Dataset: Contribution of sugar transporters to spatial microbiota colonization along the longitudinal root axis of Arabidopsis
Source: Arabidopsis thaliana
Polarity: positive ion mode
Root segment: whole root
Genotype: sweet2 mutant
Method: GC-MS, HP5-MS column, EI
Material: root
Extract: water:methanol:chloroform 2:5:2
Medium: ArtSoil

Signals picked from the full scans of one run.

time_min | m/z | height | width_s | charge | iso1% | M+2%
12.97 | 230.1 | 2.5e3 | 2 | - | - | -
12.97 | 102.0 | 2.3e3 | 3 | - | - | -
12.98 | 245.0 | 3.7e3 | 2 | 1 | 28 | -
12.98 | 204.0 | 2.8e3 | 3 | - | - | -
12.98 | 232.0 | 2.7e3 | 3 | - | - | -
12.99 | 257.0 | 1.9e3 | 3 | - | - | -
12.99 | 345.1 | 6.0e3 | 1 | 1 | 37 | 22
12.99 | 255.1 | 5.3e3 | 2 | 1 | 26 | -
13.01 | 319.1 | 2.2e3 | 3 | - | - | -
13.01 | 307.1 | 2.7e3 | 2 | - | - | -
13.02 | 98.0 | 3.1e3 | 2 | - | - | -
13.02 | 113.1 | 1.2e4 | 2 | - | - | -
13.02 | 114.1 | 8.8e3 | 2 | - | - | -
13.02 | 84.0 | 3.5e3 | 3 | - | - | -
13.02 | 138.9 | 2.6e3 | 2 | - | - | -
13.02 | 86.0 | 4.3e3 | 2 | - | - | -
13.02 | 267.0 | 2.7e3 | 2 | - | - | -
13.02 | 224.0 | 2.1e3 | 2 | 1 | 19 | -
13.03 | 272.1 | 2.3e3 | 2 | - | - | -
13.03 | 112.0 | 1.7e3 | 2 | - | - | -
13.03 | 101.0 | 5.9e3 | 2 | - | - | -
13.03 | 155.0 | 4.7e3 | 2 | - | - | -
13.03 | 142.0 | 4.5e3 | 2 | - | - | -
13.03 | 190.0 | 4.1e3 | 2 | - | - | -
13.03 | 81.0 | 3.4e3 | 1 | - | - | -
13.04 | 103.0 | 1.2e4 | 2 | - | - | -
13.04 | 133.0 | 1.1e4 | 2 | - | - | -
13.04 | 243.1 | 8.8e3 | 2 | 1 | 25 | -
13.04 | 117.0 | 8.3e3 | 2 | - | - | -
13.04 | 143.0 | 7.3e3 | 2 | 1 | 20 | 29
13.04 | 161.0 | 5.8e3 | 2 | 1 | 14 | 26
13.04 | 171.1 | 4.7e3 | 1 | 1 | 22 | -
13.04 | 116.0 | 3.7e3 | 2 | - | - | -
13.04 | 317.1 | 3.4e3 | 2 | - | - | -
13.04 | 245.1 | 3.2e3 | 1 | - | - | -
13.04 | 177.0 | 2.4e3 | 1 | 1 | 22 | -
13.04 | 273.0 | 2.0e3 | 2 | - | - | -
13.04 | 169.0 | 2.0e3 | 2 | - | - | -
13.04 | 183.0 | 1.8e3 | 2 | - | - | -
13.04 | 261.1 | 2.3e3 | 2 | - | - | -
13.04 | 332.1 | 2.3e3 | 1 | - | - | -
13.04 | 231.0 | 2.1e3 | 2 | - | - | -
13.04 | 199.0 | 1.9e3 | 2 | - | - | -
13.04 | 158.9 | 1.8e3 | 2 | - | - | -
13.05 | 260.1 | 6.1e3 | 2 | - | - | -
13.06 | 242.2 | 1.0e4 | 2 | - | - | -
13.06 | 70.1 | 3.9e3 | 4 | - | - | -
13.06 | 157.0 | 2.6e3 | 5 | - | - | -
13.07 | 221.1 | 8.9e3 | 2 | 1 | 26 | 19
13.07 | 281.0 | 2.6e3 | 2 | - | - | -
13.07 | 207.0 | 5.3e3 | 4 | - | - | -
13.08 | 295.0 | 3.5e3 | 2 | - | - | -
13.08 | 369.1 | 1.9e3 | 2 | - | - | -
13.09 | 191.0 | 3.6e3 | 2 | - | - | -
13.11 | 159.0 | 1.8e3 | 2 | - | - | -
13.13 | 212.1 | 1.9e3 | 2 | - | - | -
13.13 | 197.1 | 3.2e3 | 2 | 1 | 22 | -
13.18 | 416.1 | 1.8e3 | 1 | 1 | 34 | 18
13.20 | 430.2 | 1.8e3 | 1 | - | - | -
13.22 | 299.0 | 4.3e3 | 2 | 1 | 28 | -
13.22 | 299.1 | 4.2e3 | 2 | 1 | 28 | -
13.25 | 216.1 | 5.4e3 | 2 | - | - | -
13.25 | 230.1 | 3.4e3 | 2 | - | - | -
13.25 | 158.0 | 2.7e3 | 2 | - | - | -
13.25 | 202.0 | 1.9e3 | 2 | - | - | -
13.25 | 190.1 | 1.1e4 | 2 | - | - | -
13.25 | 229.1 | 1.0e4 | 2 | - | - | -
13.25 | 306.1 | 6.0e3 | 2 | - | - | -
13.25 | 305.1 | 4.2e3 | 2 | - | - | -
13.25 | 188.0 | 4.1e3 | 2 | - | - | -
13.25 | 113.0 | 4.1e3 | 3 | - | - | -
13.25 | 334.1 | 2.9e3 | 2 | - | - | -
13.25 | 344.1 | 2.8e3 | 1 | - | - | -
13.25 | 139.0 | 2.7e3 | 2 | - | - | -
13.25 | 135.0 | 2.5e3 | 3 | - | - | -
13.25 | 163.0 | 2.3e3 | 2 | - | - | -
13.25 | 211.0 | 2.3e3 | 3 | - | - | -
13.25 | 222.0 | 1.8e3 | 2 | - | - | -
13.25 | 271.1 | 1.8e3 | 2 | - | - | -
13.26 | 243.1 | 1.6e4 | 2 | 1 | 28 | 23
13.26 | 157.0 | 1.3e4 | 2 | - | - | -
13.26 | 333.1 | 6.2e3 | 2 | - | - | -
13.26 | 72.1 | 5.1e3 | 2 | - | - | -
13.26 | 291.1 | 5.0e3 | 2 | - | - | -
13.26 | 422.2 | 4.9e3 | 2 | 1 | 40 | 22
13.26 | 145.0 | 3.1e3 | 3 | - | - | -
13.26 | 304.1 | 2.6e3 | 2 | - | - | -
13.26 | 177.0 | 2.5e3 | 2 | - | - | -
13.26 | 159.0 | 2.5e3 | 2 | - | - | -
13.26 | 231.0 | 2.1e3 | 2 | - | - | -
13.26 | 345.2 | 2.1e3 | 2 | - | - | -
13.26 | 395.2 | 2.1e3 | 2 | - | - | -
13.26 | 329.1 | 1.9e3 | 2 | - | - | -
13.26 | 173.0 | 1.8e3 | 3 | - | - | -
13.26 | 130.0 | 1.4e4 | 3 | - | - | -
13.26 | 118.0 | 6.0e3 | 2 | - | - | -
13.26 | 175.0 | 4.3e3 | 4 | - | - | -
13.26 | 160.0 | 3.6e3 | 3 | - | - | -
13.26 | 119.0 | 3.2e3 | 3 | - | - | -
13.26 | 161.0 | 2.8e3 | 3 | - | - | -
